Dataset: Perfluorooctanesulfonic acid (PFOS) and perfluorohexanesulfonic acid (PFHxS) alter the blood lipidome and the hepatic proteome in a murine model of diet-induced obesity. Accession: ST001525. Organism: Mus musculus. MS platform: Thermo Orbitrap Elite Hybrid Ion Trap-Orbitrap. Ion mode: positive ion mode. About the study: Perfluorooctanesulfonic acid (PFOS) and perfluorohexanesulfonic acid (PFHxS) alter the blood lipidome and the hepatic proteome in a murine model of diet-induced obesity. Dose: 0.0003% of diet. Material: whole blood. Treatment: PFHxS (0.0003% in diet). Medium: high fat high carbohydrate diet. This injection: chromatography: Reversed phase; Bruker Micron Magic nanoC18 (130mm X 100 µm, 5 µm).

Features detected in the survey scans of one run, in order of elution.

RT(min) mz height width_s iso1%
4.21 1097.236 7.7e2 15 -
4.21 873.201 7.3e2 29 73
4.21 633.150 7.3e2 27 -
4.21 912.216 6.8e2 24 -
4.21 927.249 6.4e2 27 -
4.24 1072.307 1.9e4 27 96
4.24 1146.326 1.3e4 27 104
4.24 850.251 1.3e4 27 71
4.24 998.288 6.4e3 27 87
4.24 776.232 3.2e3 26 -
4.24 983.257 2.0e3 27 -
4.24 1153.280 1.3e3 27 79
4.24 1056.276 1.2e3 27 -
4.24 790.559 9.9e2 13 -
4.24 776.580 9.7e2 16 -
4.24 841.173 9.0e2 27 74
4.28 1220.344 9.1e3 27 110
4.28 1294.363 3.0e3 27 104
4.28 855.207 2.0e3 22 -
4.28 547.118 2.0e3 25 -
4.28 1077.263 1.9e3 30 -
4.28 621.136 1.7e3 27 104
4.28 1191.303 1.2e3 27 44
4.28 1225.299 8.9e2 17 -
4.28 658.646 8.3e2 17 78
4.28 929.225 8.0e2 25 77
4.28 1333.346 7.3e2 20 -
4.28 1205.314 6.8e2 10 76
4.28 864.267 6.5e2 23 -
4.31 910.237 3.4e3 28 -
4.31 1079.262 1.9e3 23 -
4.31 584.627 1.7e3 22 99
4.31 838.215 1.5e3 27 55
4.31 622.636 1.3e3 23 58
4.31 1335.345 1.0e3 32 -
4.31 1043.266 1.0e3 30 -
4.31 1131.295 9.6e2 24 89
4.31 1369.383 9.4e2 25 92
4.31 1161.342 7.0e2 28 85
4.31 1408.366 6.9e2 25 88
4.31 428.074 6.7e2 12 -
4.31 1088.322 6.5e2 15 -
4.36 547.618 2.3e3 26 58
4.36 1077.305 2.2e3 30 44
4.36 840.176 1.2e3 27 -
4.36 617.137 8.3e2 108 -
4.36 476.199 8.1e2 71 -
4.36 582.103 7.6e2 124 50
4.36 428.574 7.3e2 18 -
4.36 1235.362 7.1e2 25 -
4.36 375.077 6.9e2 65 -
4.36 908.258 6.4e2 28 -
4.36 947.220 6.4e2 29 -
4.36 865.266 6.4e2 6 -
4.38 616.140 1.2e3 117 -
4.51 742.685 7.5e2 69 -
4.56 758.222 2.0e3 148 -
4.59 1112.289 1.8e4 13 93
4.59 1185.307 1.2e4 13 110
4.59 963.251 8.9e3 13 85
4.59 889.233 7.7e3 15 81
4.59 1260.326 4.5e3 11 94
4.59 1259.326 3.4e3 15 -
4.59 653.124 3.0e3 22 51
4.59 801.162 2.9e3 13 71
4.59 651.145 2.9e3 20 53
4.59 1151.278 2.4e3 16 -
4.59 832.240 2.3e3 13 -
4.59 1098.236 2.2e3 13 80
4.59 836.199 2.2e3 13 57
4.59 1023.217 2.1e3 13 66
4.59 1227.301 2.1e3 13 -
4.59 1172.255 2.0e3 10 83
4.59 833.241 2.0e3 16 42
4.59 1097.236 2.0e3 13 -
4.59 1057.277 1.8e3 13 70
4.59 637.093 1.7e3 13 59
4.59 981.279 1.7e3 15 68
4.59 727.143 1.7e3 11 65
4.59 980.278 1.6e3 11 -
4.59 906.259 1.6e3 15 -
4.59 907.260 1.6e3 13 -
4.59 875.181 1.5e3 13 -
4.59 1004.245 1.5e3 13 65
4.59 1171.254 1.5e3 11 -
4.59 725.163 1.4e3 16 -
4.59 876.181 1.4e3 13 76
4.59 1022.242 1.3e3 12 -
4.59 1021.239 1.3e3 13 -
4.59 914.194 1.3e3 13 59
4.59 1130.293 1.2e3 13 105
4.59 857.185 1.1e3 16 -
4.59 1247.273 9.9e2 12 -
4.59 913.194 9.7e2 19 -
4.59 1370.383 9.4e2 12 -
4.59 374.102 9.3e2 32 -
4.59 566.071 7.3e2 58 -
4.65 834.220 1.8e4 15 75
4.65 1111.288 1.6e4 15 -
4.65 1220.344 1.3e4 13 111
